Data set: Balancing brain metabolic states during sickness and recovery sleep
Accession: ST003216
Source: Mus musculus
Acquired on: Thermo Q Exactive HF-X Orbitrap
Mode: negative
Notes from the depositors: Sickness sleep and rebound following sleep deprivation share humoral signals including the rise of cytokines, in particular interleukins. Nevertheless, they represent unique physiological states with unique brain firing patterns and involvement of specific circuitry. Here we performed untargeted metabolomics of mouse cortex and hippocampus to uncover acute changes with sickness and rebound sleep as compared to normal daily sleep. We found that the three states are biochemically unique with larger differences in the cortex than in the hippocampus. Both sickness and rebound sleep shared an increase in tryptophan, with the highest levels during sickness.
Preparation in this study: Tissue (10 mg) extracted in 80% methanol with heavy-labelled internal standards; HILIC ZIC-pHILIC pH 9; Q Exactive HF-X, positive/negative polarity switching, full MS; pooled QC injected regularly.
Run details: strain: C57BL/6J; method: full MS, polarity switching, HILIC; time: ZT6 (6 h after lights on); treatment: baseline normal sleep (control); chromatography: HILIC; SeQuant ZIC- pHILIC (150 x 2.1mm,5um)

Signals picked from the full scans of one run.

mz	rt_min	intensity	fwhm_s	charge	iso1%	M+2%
526.9074	12.93	1.4e5	8	-	-	-
288.9011	12.95	3.5e5	12	-	-	-
80.9651	12.95	1.9e5	12	-	-	-
174.9748	12.97	1.4e6	10	-	-	-
156.9616	12.97	4.6e5	27	-	-	-
714.8224	12.97	2.2e5	8	-	-	-
725.8132	12.97	1.6e5	21	-	-	-
129.0920	12.99	2.3e6	4	-	-	-
174.9484	12.99	3.7e5	16	-	-	-
174.9522	13.01	1.7e6	33	-	-	-
96.9695	13.01	1.6e6	7	-	-	-
112.9372	13.01	1.1e6	7	-	-	-
350.9084	13.01	5.1e5	44	-	-	-
174.9694	13.01	3.9e5	19	-	-	-
625.8569	13.01	1.5e5	30	-	-	-
73.0294	13.02	2.2e6	18	-	-	-
174.9382	13.04	6.0e5	15	-	-	-
84.0090	13.06	2.1e6	10	-	-	-
89.0243	13.06	1.0e6	8	-	-	-
174.9144	13.06	2.5e5	79	-	-	-
87.0450	13.08	3.5e6	7	-	-	-
317.8738	13.08	1.5e6	8	-	-	-
158.4332	13.08	3.2e5	8	-	-	-
219.1753	13.10	3.0e6	15	-	-	-
493.8379	13.10	1.8e5	11	-	-	-
901.7774	13.10	1.7e5	22	-	-	-
564.8404	13.10	1.6e5	63	-	-	-
143.1076	13.12	3.2e6	4	-	-	-
176.9606	13.12	2.9e6	9	-	-	-
96.9695	13.12	1.5e6	6	-	-	-
710.8350	13.12	2.4e5	72	-	-	-
196.9759	13.12	2.2e5	9	-	-	-
80.9649	13.12	1.9e5	10	-	-	-
724.8168	13.14	1.5e5	123	-	-	-
174.9522	13.16	1.6e6	15	-	-	-
156.9427	13.16	5.6e5	19	-	-	-
350.9102	13.16	5.3e5	22	-	-	-
713.8399	13.16	2.6e5	25	-	-	-
134.0471	13.16	1.5e5	17	-	-	-
726.7947	13.17	2.5e6	135	-	-	-
143.1076	13.19	3.5e6	4	-	-	-
165.0192	13.19	4.3e5	159	-	-	-
112.0515	13.19	2.8e5	53	-	-	-
165.0407	13.21	4.2e5	426	-	-	-
87.0450	13.23	3.3e6	12	-	-	-
166.9935	13.23	1.1e6	43	-	-	-
902.7586	13.23	4.1e5	72	-	-	-
350.8677	13.23	2.7e5	18	-	-	-
84.0090	13.25	1.9e6	9	-	-	-
89.0243	13.25	1.1e6	11	-	-	-
174.9737	13.25	6.7e5	6	-	-	-
534.8704	13.25	4.2e5	140	-	-	-
813.7954	13.25	1.8e5	48	-	-	-
252.9436	13.25	1.3e5	26	-	-	-
94.9904	13.27	3.7e6	8	1	2	-
96.9695	13.27	1.6e6	27	-	-	-
93.0012	13.29	9.3e5	31	-	-	-
533.8740	13.29	1.3e5	123	-	-	-
397.8401	13.30	4.3e5	11	-	-	-
75.0451	13.30	1.5e5	25	-	-	-
219.1753	13.32	2.8e6	29	-	-	-
73.0294	13.32	2.3e6	11	-	-	-
138.0195	13.34	3.8e6	8	-	-	-
156.9616	13.34	4.2e5	11	-	-	-
350.9721	13.34	2.8e5	8	-	-	-
174.9751	13.36	1.3e6	8	-	-	-
93.0345	13.40	3.9e6	4	-	-	-
176.9606	13.40	2.5e6	61	-	-	-
728.7980	13.40	1.7e5	15	-	-	-
113.0243	13.42	2.2e5	83	-	-	-
166.9935	13.44	9.3e5	4	-	-	-
138.0195	13.45	3.9e6	9	-	-	-
174.9624	13.45	8.0e5	27	-	-	-
350.9369	13.45	2.0e5	35	-	-	-
174.9762	13.47	9.4e5	8	-	-	-
84.0090	13.49	1.6e6	10	-	-	-
174.9378	13.49	1.2e6	15	-	-	-
350.8675	13.49	2.5e5	16	-	-	-
350.9087	13.53	4.8e5	17	-	-	-
350.9101	13.53	3.6e5	9	-	-	-
174.9986	13.53	2.4e5	37	-	-	-
80.9651	13.53	2.3e5	30	-	-	-
779.9093	13.53	1.8e5	8	-	-	-
955.8734	13.53	1.4e5	11	-	-	-
691.9274	13.53	1.4e5	8	-	-	-
73.0294	13.55	2.1e6	9	-	-	-
156.9615	13.55	3.6e5	9	-	-	-
153.1123	13.55	1.9e5	11	-	-	-
129.0920	13.57	2.6e6	38	-	-	-
171.1390	13.57	1.7e6	34	-	-	-
174.9610	13.57	1.6e6	70	-	-	-
156.9499	13.57	4.9e5	27	-	-	-
350.9729	13.57	2.4e5	12	-	-	-
867.8908	13.57	1.8e5	7	-	-	-
100.0403	13.57	1.6e5	7	-	-	-
143.1076	13.59	3.3e6	10	-	-	-
166.9936	13.59	1.1e6	17	-	-	-
100.9855	13.60	1.5e5	49	-	-	-
118.9421	13.62	2.4e6	4	-	-	-
73.0294	13.62	2.1e6	19	-	-	-
